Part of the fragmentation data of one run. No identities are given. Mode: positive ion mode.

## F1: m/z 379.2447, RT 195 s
89.062|0.52; 103.037|0.48; 143.069|0.50; 188.104|0.60; 199.124|0.52; 205.060|0.62
319.187|1.00; 362.227|0.52; 362.742|0.65; 371.230|0.51

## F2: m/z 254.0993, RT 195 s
147.113|0.18; 172.096|1.00; 191.110|0.19; 193.121|0.19; 208.138|0.19; 212.176|0.19
214.010|0.17; 219.153|0.24; 235.150|0.17; 237.160|0.21

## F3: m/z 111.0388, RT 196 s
87.001|1.00; 88.024|0.69; 96.009|0.69; 97.024|0.63; 99.012|0.56; 100.031|0.60
108.020|0.44; 109.033|0.42

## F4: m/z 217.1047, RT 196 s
101.059|0.25; 109.097|0.25; 110.096|0.25; 111.041|0.24; 154.990|0.24; 155.074|0.25
158.079|0.27; 194.142|0.32; 201.123|0.26; 217.105|1.00

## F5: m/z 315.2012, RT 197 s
107.049|0.32; 157.101|0.30; 168.140|0.32; 186.147|0.27; 229.156|0.28; 230.156|0.30
237.158|0.66; 243.146|0.28; 255.168|1.00; 315.200|0.62

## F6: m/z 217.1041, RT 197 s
111.979|0.27; 113.071|0.28; 155.064|0.42; 158.079|0.13; 158.151|0.15; 160.994|0.38
169.962|0.30; 173.081|0.25; 199.090|0.21; 217.101|1.00

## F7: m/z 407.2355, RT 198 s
212.069|0.46; 239.089|0.46; 331.241|0.40; 347.206|1.00; 348.207|0.86; 349.214|0.49
354.217|0.41; 380.748|0.60; 405.191|0.40; 407.235|0.84

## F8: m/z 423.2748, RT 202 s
140.065|0.52; 144.074|0.62; 158.121|0.58; 199.121|0.62; 210.110|1.00; 212.115|0.50
280.270|0.54; 365.210|0.52; 383.226|0.56; 415.223|0.63

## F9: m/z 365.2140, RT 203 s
133.085|0.10; 174.084|0.06; 243.192|0.06; 245.150|1.00; 245.183|0.08; 246.151|0.20
305.183|0.53; 306.187|0.08; 307.192|0.08; 365.217|0.29

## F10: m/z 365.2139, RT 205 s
108.100|0.24; 137.130|0.24; 158.965|0.21; 169.100|0.20; 217.100|0.25; 225.162|0.20
245.152|1.00; 246.156|0.37; 305.181|0.35; 365.217|0.27

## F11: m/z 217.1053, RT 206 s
146.074|0.76; 155.073|0.97; 158.086|0.88; 168.067|0.91; 170.148|0.64; 173.076|0.76
173.107|0.91; 183.102|0.77; 199.166|0.56; 201.137|1.00

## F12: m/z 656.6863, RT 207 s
188.104|0.30; 264.212|0.32; 296.144|0.29; 352.157|0.40; 540.288|0.41; 570.965|0.32
587.341|0.30; 606.645|0.29; 654.358|0.31; 656.686|1.00

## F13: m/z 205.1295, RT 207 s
87.056|0.22; 128.089|0.31; 135.080|0.27; 171.119|0.29; 178.120|0.24; 179.031|0.24
187.004|0.35; 189.024|0.38; 194.098|0.34; 205.129|1.00

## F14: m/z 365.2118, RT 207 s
95.054|0.19; 111.080|0.27; 205.067|0.19; 220.116|0.19; 233.072|0.19; 245.150|1.00
246.152|0.29; 251.134|0.20; 259.087|0.19; 305.180|0.50

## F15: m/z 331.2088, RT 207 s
139.072|0.31; 160.133|0.61; 165.124|0.32; 166.130|0.27; 212.045|0.24; 219.129|0.31
253.176|0.28; 271.097|0.25; 281.102|0.28; 331.208|1.00

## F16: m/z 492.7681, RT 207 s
86.095|1.00; 87.101|0.54; 96.041|0.53; 132.098|0.93; 147.077|0.62; 188.104|0.69
213.167|0.52; 217.080|0.66; 238.125|0.57; 290.194|0.53

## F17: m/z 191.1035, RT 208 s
130.084|1.00; 131.090|0.49; 136.935|0.40; 161.027|0.40; 165.119|0.32; 169.038|0.59
169.959|0.34; 173.117|0.42; 173.141|0.38; 179.090|0.34

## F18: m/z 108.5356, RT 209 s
77.999|0.66; 87.003|1.00; 88.024|0.48; 90.944|0.54; 94.008|0.53; 96.006|0.28
97.029|0.66; 98.011|0.08; 99.017|0.22

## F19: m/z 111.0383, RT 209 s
79.017|0.36; 87.005|0.76; 88.023|0.86; 91.031|0.40; 96.010|0.65; 97.027|1.00
99.015|0.75; 102.034|0.39; 105.014|0.47; 111.039|0.38

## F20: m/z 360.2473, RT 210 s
86.095|0.33; 87.042|0.31; 160.134|1.00; 171.150|0.62; 173.127|0.57; 199.140|0.35
301.153|0.36; 303.198|0.71; 329.175|0.32; 343.373|0.35

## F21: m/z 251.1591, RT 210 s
95.087|0.86; 109.068|0.90; 121.041|0.79; 169.012|0.71; 174.165|0.85; 176.041|0.85
191.140|0.78; 191.947|1.00; 198.135|0.68; 210.128|0.72

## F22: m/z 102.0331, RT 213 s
79.019|1.00; 88.025|0.82; 88.893|0.19; 97.936|0.29; 100.029|0.63

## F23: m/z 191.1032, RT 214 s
87.045|0.31; 99.079|0.23; 117.068|0.24; 130.085|0.33; 131.093|0.20; 134.061|0.23
167.959|0.22; 173.073|0.19; 173.112|0.24; 191.106|1.00

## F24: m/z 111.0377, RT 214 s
87.002|0.90; 88.023|1.00; 97.028|0.83; 98.015|0.62; 99.009|0.86; 99.913|0.72
106.011|0.93

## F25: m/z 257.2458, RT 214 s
83.087|0.81; 109.101|0.99; 122.076|1.00; 166.915|0.67; 199.090|0.63; 213.162|0.79
214.190|0.81; 239.022|0.67; 239.154|0.55; 254.113|0.58

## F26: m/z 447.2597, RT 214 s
133.059|0.96; 173.874|0.89; 191.129|1.00; 247.133|0.82; 272.123|0.88; 303.036|0.96
342.206|0.93; 385.210|0.86; 395.267|0.87; 405.050|0.83

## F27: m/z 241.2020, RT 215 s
109.134|0.07; 123.119|0.09; 124.120|0.07; 138.992|0.07; 140.148|0.07; 153.075|0.07
183.148|0.16; 200.988|0.08; 205.087|0.07; 241.202|1.00

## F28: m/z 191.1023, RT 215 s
87.048|0.26; 101.095|0.45; 122.093|0.18; 130.086|0.60; 149.953|0.19; 167.964|0.16
174.139|0.16; 175.074|0.17; 175.129|0.18; 191.104|1.00

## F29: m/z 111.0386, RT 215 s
77.998|0.21; 79.019|0.23; 87.004|0.21; 88.022|1.00; 90.006|0.17; 97.029|0.06
99.013|0.40; 108.021|0.20; 109.033|0.04; 111.038|0.21

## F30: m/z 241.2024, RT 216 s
109.028|0.28; 109.101|0.35; 123.116|0.37; 125.099|0.31; 151.077|0.31; 157.143|0.27
172.096|0.27; 222.157|0.38; 225.105|0.51; 241.204|1.00

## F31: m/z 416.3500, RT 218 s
135.043|0.05; 216.100|0.05; 254.099|0.05; 303.192|0.05; 325.757|0.05; 355.187|0.05
359.218|0.07; 397.024|0.05; 414.122|0.06; 416.351|1.00

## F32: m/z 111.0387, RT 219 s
77.996|0.38; 87.006|0.32; 88.024|0.79; 88.990|0.08; 96.004|0.27; 97.029|1.00
99.013|0.37; 100.033|0.31; 108.020|0.36

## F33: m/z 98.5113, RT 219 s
87.004|0.50; 88.022|1.00; 89.017|0.19

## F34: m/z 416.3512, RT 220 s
95.050|0.13; 144.079|0.12; 148.053|0.16; 167.077|0.14; 175.092|0.15; 206.013|0.14
239.031|0.12; 349.196|0.14; 393.933|0.13; 416.352|1.00

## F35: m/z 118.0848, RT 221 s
99.951|0.24; 107.516|0.27; 118.084|1.00

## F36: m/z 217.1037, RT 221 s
76.911|0.09; 111.039|0.28; 172.094|0.35; 173.070|0.33; 173.961|0.39; 175.111|0.37
181.117|0.33; 187.013|0.46; 217.106|1.00

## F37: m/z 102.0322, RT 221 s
84.958|0.22; 88.022|1.00; 90.018|0.47; 97.026|0.52; 97.098|0.09

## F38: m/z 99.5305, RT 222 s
88.039|1.00; 97.004|0.96

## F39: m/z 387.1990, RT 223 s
166.091|0.35; 175.092|0.42; 213.112|0.39; 216.156|0.41; 225.108|0.36; 329.254|0.46
329.719|0.50; 340.190|0.37; 365.234|0.37; 387.197|1.00

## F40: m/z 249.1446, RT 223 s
80.946|0.42; 117.999|0.68; 140.992|0.60; 144.065|0.40; 169.956|0.42; 170.083|0.45
179.095|0.65; 214.089|0.43; 218.821|0.40; 249.141|1.00

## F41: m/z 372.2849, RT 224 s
116.067|0.21; 172.091|0.21; 185.163|0.37; 187.051|0.23; 193.158|0.20; 212.153|0.21
213.158|1.00; 217.183|0.20; 343.693|0.24; 360.067|0.23

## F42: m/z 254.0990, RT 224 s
87.042|0.32; 152.000|0.32; 163.069|0.35; 172.094|1.00; 195.077|0.30; 199.104|0.33
211.013|0.37; 211.933|0.32; 249.084|0.38; 254.099|0.73

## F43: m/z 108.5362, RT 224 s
95.011|0.32; 96.008|0.15; 98.511|1.00

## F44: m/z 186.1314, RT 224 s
86.100|0.45; 115.962|0.44; 125.988|0.52; 133.101|0.53; 163.008|0.45; 163.113|1.00
163.155|0.47; 175.085|0.42; 181.121|0.88; 186.130|0.95

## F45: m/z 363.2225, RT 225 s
121.063|0.17; 138.061|0.15; 149.097|0.15; 189.109|0.17; 245.148|0.19; 287.212|0.15
303.198|0.33; 320.668|0.15; 361.205|0.21; 363.224|1.00

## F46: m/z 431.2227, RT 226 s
117.863|0.24; 133.087|0.22; 166.114|0.22; 231.116|0.26; 239.077|0.20; 267.174|0.18
358.156|0.19; 382.142|0.19; 389.271|0.19; 431.224|1.00

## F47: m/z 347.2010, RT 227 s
109.103|0.53; 244.175|0.46; 252.136|0.51; 261.014|0.48; 287.166|0.97; 306.238|0.46
314.190|0.53; 331.183|0.50; 344.283|0.53; 347.204|1.00

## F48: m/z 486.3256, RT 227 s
103.073|0.70; 129.102|0.33; 177.100|0.30; 187.157|0.27; 263.122|0.30; 289.199|0.33
406.134|0.35; 466.283|0.45; 483.798|0.28; 486.323|1.00

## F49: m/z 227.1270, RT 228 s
95.052|0.50; 99.055|0.38; 115.072|0.40; 133.101|0.52; 135.115|0.75; 163.109|0.57
186.114|0.48; 207.984|0.41; 210.953|0.39; 227.125|1.00

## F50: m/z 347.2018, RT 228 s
171.099|0.39; 177.124|0.35; 182.998|0.42; 193.130|0.36; 244.114|0.33; 244.168|0.33
287.080|0.35; 287.174|0.69; 293.184|0.56; 347.204|1.00

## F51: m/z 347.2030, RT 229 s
101.056|0.29; 208.093|0.31; 211.138|0.29; 248.084|0.27; 253.198|0.28; 275.112|0.29
287.171|0.72; 288.181|0.34; 329.180|0.32; 347.207|1.00

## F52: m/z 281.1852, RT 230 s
107.084|0.29; 119.085|0.29; 161.131|0.29; 185.123|0.34; 202.156|0.29; 203.141|0.53
204.143|0.35; 221.150|0.42; 238.176|1.00; 281.186|0.65

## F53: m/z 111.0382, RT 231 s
79.016|0.16; 87.001|0.79; 88.024|1.00; 97.028|0.70; 99.890|0.19; 100.031|0.58
101.981|0.69; 108.014|0.65

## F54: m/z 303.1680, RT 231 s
80.946|0.32; 98.978|0.37; 152.842|0.34; 155.136|0.37; 183.119|0.35; 243.124|0.34
245.151|0.59; 283.131|0.27; 287.205|0.30; 303.168|1.00

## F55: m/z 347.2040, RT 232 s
111.045|0.08; 167.120|0.09; 201.113|0.15; 244.164|0.12; 259.106|0.09; 287.172|0.29
288.175|0.08; 295.737|0.09; 331.223|0.08; 347.205|1.00

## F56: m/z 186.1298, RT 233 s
87.901|0.20; 93.039|0.21; 123.128|0.22; 145.002|0.25; 145.100|0.22; 151.112|0.23
159.085|0.21; 163.115|1.00; 164.110|0.21; 181.122|0.55

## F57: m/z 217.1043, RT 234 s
97.991|0.33; 160.115|0.39; 170.190|0.22; 170.969|0.32; 173.102|0.31; 177.985|0.27
188.096|0.41; 191.011|0.22; 200.098|0.22; 217.102|1.00

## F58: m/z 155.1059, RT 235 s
95.087|1.00; 113.965|0.62; 113.995|0.74; 115.074|0.38; 118.944|0.51; 155.105|0.61

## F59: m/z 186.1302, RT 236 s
99.963|0.34; 126.967|0.29; 144.000|0.35; 146.026|0.20; 163.116|1.00; 164.025|0.12
164.106|0.28; 169.120|0.32

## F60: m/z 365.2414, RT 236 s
233.112|0.48; 245.155|0.78; 247.173|0.48; 261.103|0.51; 263.089|0.59; 304.197|0.62
304.238|0.49; 305.205|1.00; 306.205|0.69; 336.165|0.56

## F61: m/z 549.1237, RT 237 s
149.100|0.17; 193.199|0.17; 199.128|0.19; 202.119|0.21; 221.123|0.17; 245.149|0.24
256.967|0.24; 301.070|1.00; 325.667|0.16; 335.184|0.16

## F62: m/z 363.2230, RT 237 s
81.070|0.18; 153.093|0.15; 173.987|0.17; 178.131|0.17; 244.204|0.15; 287.198|0.16
303.191|1.00; 305.210|0.22; 361.212|0.28; 363.226|0.35

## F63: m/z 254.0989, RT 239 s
99.045|0.35; 167.138|0.28; 172.098|0.59; 173.102|0.29; 195.210|0.37; 213.008|0.31
217.095|0.26; 219.144|0.38; 248.009|0.33; 254.100|1.00

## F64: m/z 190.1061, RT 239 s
87.043|0.45; 107.084|0.52; 130.087|1.00; 144.003|0.61; 148.097|0.49; 148.983|0.49
150.014|0.68; 155.109|0.67; 185.973|0.53; 190.105|0.47

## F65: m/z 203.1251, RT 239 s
82.030|0.57; 101.061|0.68; 143.991|0.60; 157.053|0.57; 157.087|1.00; 157.112|0.86
161.087|0.83; 181.977|0.71; 185.020|0.57; 203.129|0.96

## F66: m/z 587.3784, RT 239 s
155.104|0.26; 215.127|0.47; 216.126|0.31; 245.151|1.00; 245.186|0.26; 246.155|0.26
305.184|0.59; 306.178|0.26; 371.219|0.26; 585.337|0.34

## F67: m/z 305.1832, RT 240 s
95.087|0.06; 99.057|0.05; 155.079|0.04; 203.981|0.06; 218.083|0.04; 245.150|1.00
246.156|0.13; 253.945|0.06; 258.930|0.05; 305.182|0.26

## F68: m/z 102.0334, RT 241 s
79.016|0.62; 84.958|1.00; 88.026|0.59; 97.027|0.47

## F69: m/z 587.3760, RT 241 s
245.152|0.85; 246.152|0.48; 255.945|0.17; 305.184|1.00; 305.227|0.19; 306.180|0.34
449.294|0.18; 470.001|0.18; 529.458|0.17; 545.106|0.18

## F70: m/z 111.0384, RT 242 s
87.003|0.63; 88.024|0.30; 91.026|0.44; 96.008|0.57; 97.029|0.60; 99.015|1.00

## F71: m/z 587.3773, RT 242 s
116.072|0.16; 245.148|0.83; 246.154|0.15; 253.122|0.19; 270.120|0.16; 305.181|1.00
306.191|0.25; 321.145|0.17; 527.388|0.17; 563.929|0.16

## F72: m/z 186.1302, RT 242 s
75.026|0.26; 101.067|0.32; 127.095|0.26; 134.103|0.27; 145.104|0.69; 163.113|1.00
164.114|0.17; 167.123|0.29; 180.815|0.37; 181.126|0.22

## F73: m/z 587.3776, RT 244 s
140.918|0.13; 145.083|0.12; 145.107|0.10; 191.135|0.11; 202.120|0.10; 245.151|1.00
292.910|0.10; 304.099|0.13; 305.184|0.50; 306.182|0.12

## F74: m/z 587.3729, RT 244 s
177.105|0.17; 245.151|1.00; 245.199|0.16; 246.153|0.20; 278.041|0.17; 305.184|0.85
306.188|0.19; 499.249|0.17; 503.304|0.16; 576.221|0.16

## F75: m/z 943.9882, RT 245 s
247.167|0.51; 371.234|0.42; 380.104|0.38; 424.276|0.41; 445.891|0.39; 586.007|0.39
940.325|0.41; 940.544|0.42; 942.301|0.45; 943.983|1.00

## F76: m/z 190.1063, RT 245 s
125.095|1.00; 130.088|0.41; 131.084|0.21; 143.120|0.21; 144.115|0.21; 160.057|0.24
172.138|0.22; 179.087|0.21; 188.151|0.24; 190.106|0.53

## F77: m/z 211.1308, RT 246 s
113.137|0.77; 133.096|0.81; 149.061|0.84; 153.090|0.77; 156.976|0.98; 157.108|0.89
165.091|0.82; 171.091|0.82; 182.114|1.00; 195.118|0.94

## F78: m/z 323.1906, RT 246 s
143.098|0.62; 181.050|0.52; 187.140|0.62; 199.090|0.55; 225.191|0.54; 263.158|1.00
264.959|0.53; 268.039|0.54; 289.175|0.62; 307.035|0.61

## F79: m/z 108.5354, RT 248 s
87.002|0.36; 89.507|0.38; 98.239|0.23; 98.387|0.08; 98.510|1.00; 98.575|0.11
98.719|0.15; 99.510|0.28; 102.226|0.07; 108.537|0.32

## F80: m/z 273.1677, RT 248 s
107.086|0.35; 117.091|0.39; 203.130|0.37; 212.199|1.00; 230.105|0.32; 256.912|0.32
257.177|0.35; 257.250|0.53; 257.282|0.29; 273.168|0.54

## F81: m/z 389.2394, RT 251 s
129.052|0.47; 202.125|0.45; 203.082|0.44; 218.051|0.47; 251.077|0.49; 292.063|0.49
329.207|1.00; 330.890|0.45; 387.231|0.50; 389.241|0.79

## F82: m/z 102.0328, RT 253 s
79.016|1.00; 88.022|0.84; 88.074|0.24; 97.029|0.62; 100.031|0.82

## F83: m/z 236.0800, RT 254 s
113.097|0.36; 163.038|0.33; 175.076|0.54; 181.039|0.31; 185.160|0.38; 187.059|0.34
201.041|0.38; 201.171|0.35; 213.103|0.34; 236.078|1.00

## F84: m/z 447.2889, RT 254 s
155.069|0.33; 156.088|0.10; 157.003|0.10; 173.079|0.11; 217.104|0.17; 391.230|0.10
433.206|1.00; 434.204|0.15; 445.266|0.11; 447.287|0.28

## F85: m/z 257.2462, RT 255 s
105.032|0.97; 117.086|0.80; 135.115|0.92; 163.076|0.84; 171.148|0.77; 201.182|0.67
215.067|0.85; 239.128|1.00; 242.111|0.89; 244.111|0.71

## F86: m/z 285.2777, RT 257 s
103.072|0.51; 105.069|0.31; 128.116|0.29; 131.101|0.38; 140.143|0.36; 159.015|0.35
160.140|0.31; 235.037|0.33; 245.084|0.45; 285.280|1.00

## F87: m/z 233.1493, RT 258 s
163.110|0.13; 172.094|0.23; 186.106|0.17; 194.084|0.14; 194.117|0.13; 208.124|0.16
212.112|0.17; 213.923|0.16; 217.109|0.15; 233.152|1.00

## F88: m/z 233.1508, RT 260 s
87.043|0.19; 95.085|0.18; 133.094|0.21; 163.036|0.25; 170.063|0.17; 172.097|0.27
174.073|0.16; 213.914|0.17; 214.106|0.17; 233.150|1.00

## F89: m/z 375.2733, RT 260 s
161.134|0.56; 174.134|0.34; 255.210|1.00; 308.151|0.39; 315.239|0.36; 323.111|0.33
331.216|0.33; 357.206|0.42; 373.229|0.34; 375.270|0.37

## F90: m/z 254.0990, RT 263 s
81.070|0.43; 83.087|0.38; 97.104|0.41; 109.099|0.38; 115.088|0.42; 169.946|0.43
172.095|0.85; 237.923|0.41; 239.148|0.62; 254.097|1.00

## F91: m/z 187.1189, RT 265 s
93.072|0.45; 127.094|0.38; 127.110|0.44; 153.092|0.46; 153.957|0.24; 169.951|0.47
185.133|0.27; 187.119|1.00

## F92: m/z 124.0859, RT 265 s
95.044|0.35; 105.937|0.25; 124.084|1.00

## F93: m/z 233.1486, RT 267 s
159.083|0.37; 170.086|0.28; 172.095|0.56; 174.104|0.36; 174.990|0.35; 191.110|0.30
199.127|0.38; 217.110|0.36; 217.143|0.65; 233.151|1.00

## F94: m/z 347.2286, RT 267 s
105.069|0.16; 141.102|0.14; 191.869|0.16; 234.148|0.14; 287.196|1.00; 288.198|0.25
302.019|0.17; 306.249|0.20; 332.280|0.15; 347.227|0.29

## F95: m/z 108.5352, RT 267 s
77.998|0.63; 87.001|1.00; 95.031|0.89

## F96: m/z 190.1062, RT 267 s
87.044|0.53; 119.048|0.62; 119.085|0.39; 129.049|0.33; 130.085|0.40; 131.104|0.48
149.938|1.00; 154.965|0.53; 168.093|0.47

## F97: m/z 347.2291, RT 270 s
110.100|0.09; 116.057|0.09; 143.086|0.09; 185.020|0.11; 279.100|0.10; 285.167|0.13
287.198|1.00; 301.173|0.09; 307.084|0.10; 347.226|0.51

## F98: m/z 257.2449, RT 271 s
89.058|0.56; 97.063|0.54; 120.986|0.47; 160.117|0.41; 177.105|0.51; 211.129|0.56
215.119|0.55; 218.997|0.50; 239.155|0.49; 257.248|1.00

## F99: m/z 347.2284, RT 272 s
172.117|0.41; 195.138|0.39; 203.073|0.36; 211.138|0.50; 236.881|0.31; 253.214|0.34
277.187|0.32; 287.195|1.00; 310.277|0.32; 328.247|0.41

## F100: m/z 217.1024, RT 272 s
105.069|0.47; 117.070|0.42; 125.099|0.52; 135.115|0.45; 140.110|0.39; 147.087|0.49
158.156|0.41; 163.148|0.35; 173.081|0.34; 217.101|1.00

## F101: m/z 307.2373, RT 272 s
131.083|1.00; 145.107|0.61; 147.120|0.64; 148.119|0.80; 161.130|0.91; 173.128|0.82
191.179|0.61; 264.234|0.69; 272.218|0.61; 290.208|0.84

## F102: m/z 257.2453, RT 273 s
96.088|0.69; 103.070|0.77; 139.016|0.81; 162.937|0.90; 167.055|0.83; 172.101|0.77
194.095|0.67; 239.155|0.78; 240.928|1.00; 241.181|0.73

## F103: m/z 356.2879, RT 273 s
98.056|0.54; 199.051|0.52; 212.238|0.55; 239.216|0.64; 248.229|1.00; 278.245|0.56
296.259|0.80; 297.257|0.86; 320.974|0.60; 356.291|0.97

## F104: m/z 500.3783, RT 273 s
135.043|0.55; 137.096|0.58; 188.113|0.56; 211.114|0.59; 233.173|0.86; 266.145|0.61
268.127|0.54; 415.012|0.69; 483.349|1.00; 500.386|0.85

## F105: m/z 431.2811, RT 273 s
104.949|0.41; 151.111|0.39; 290.868|0.47; 299.093|0.45; 325.068|0.54; 349.158|0.39
369.234|0.39; 371.257|1.00; 374.728|0.39; 429.277|0.70

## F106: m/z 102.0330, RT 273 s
79.017|0.46; 79.076|0.28; 80.021|0.47; 88.022|1.00; 89.088|0.25; 97.027|0.36

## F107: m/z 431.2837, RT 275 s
117.091|0.36; 199.076|0.37; 240.050|0.34; 250.929|0.33; 251.149|0.36; 324.216|0.33
324.911|0.40; 371.253|1.00; 372.263|0.72; 373.247|0.37

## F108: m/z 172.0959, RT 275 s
81.072|0.52; 87.042|0.49; 109.103|0.51; 113.965|0.47; 114.087|0.34; 148.979|0.46
153.127|0.30; 153.989|0.28; 154.147|0.58; 155.109|1.00

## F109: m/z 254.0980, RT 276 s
171.968|0.36; 172.098|0.34; 185.082|0.32; 194.001|0.29; 209.118|0.32; 211.089|0.29
214.115|0.27; 228.134|0.29; 237.148|0.27; 254.099|1.00

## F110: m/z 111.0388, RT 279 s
79.019|1.00; 91.951|0.77; 97.027|0.62; 99.013|0.61; 100.011|0.55; 100.039|0.75
102.029|0.69

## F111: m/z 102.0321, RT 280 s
79.015|1.00; 84.960|0.49; 88.022|0.50; 91.024|0.31; 97.030|0.56

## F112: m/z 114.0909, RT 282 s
96.084|0.06; 114.091|1.00

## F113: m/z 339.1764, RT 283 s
93.068|0.30; 144.096|0.34; 168.067|0.28; 174.055|0.28; 181.088|0.36; 224.092|0.30
262.126|0.28; 291.228|0.37; 303.146|0.31; 339.181|1.00

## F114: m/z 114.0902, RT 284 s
79.056|0.08; 86.074|0.11; 114.090|1.00

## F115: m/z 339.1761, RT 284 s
195.093|0.32; 208.078|0.23; 238.908|0.36; 239.262|0.33; 240.231|0.79; 241.234|0.24
303.191|0.24; 319.739|0.27; 337.194|0.27; 339.176|1.00

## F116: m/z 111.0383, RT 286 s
79.017|1.00; 82.023|0.88; 88.020|0.53; 90.942|0.31; 93.068|0.54; 97.025|0.18
99.007|0.70; 100.025|0.70; 109.020|0.60

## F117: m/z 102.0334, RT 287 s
79.016|0.20; 84.960|0.48; 88.024|0.82; 91.024|0.28; 97.029|1.00; 97.049|0.67
100.031|0.41

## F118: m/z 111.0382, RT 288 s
79.019|0.74; 79.083|0.04; 87.002|1.00; 87.016|0.15; 88.008|0.33; 88.023|0.53
97.029|0.63; 99.015|0.76; 100.033|0.41

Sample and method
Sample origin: Homo sapiens
Mass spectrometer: maXis
Treatment: personal products before study
Method: C18 positive ESI, maXis Q-TOF
Material: skin swab, Arm
Clinical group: healthy
Time: week 0
Project: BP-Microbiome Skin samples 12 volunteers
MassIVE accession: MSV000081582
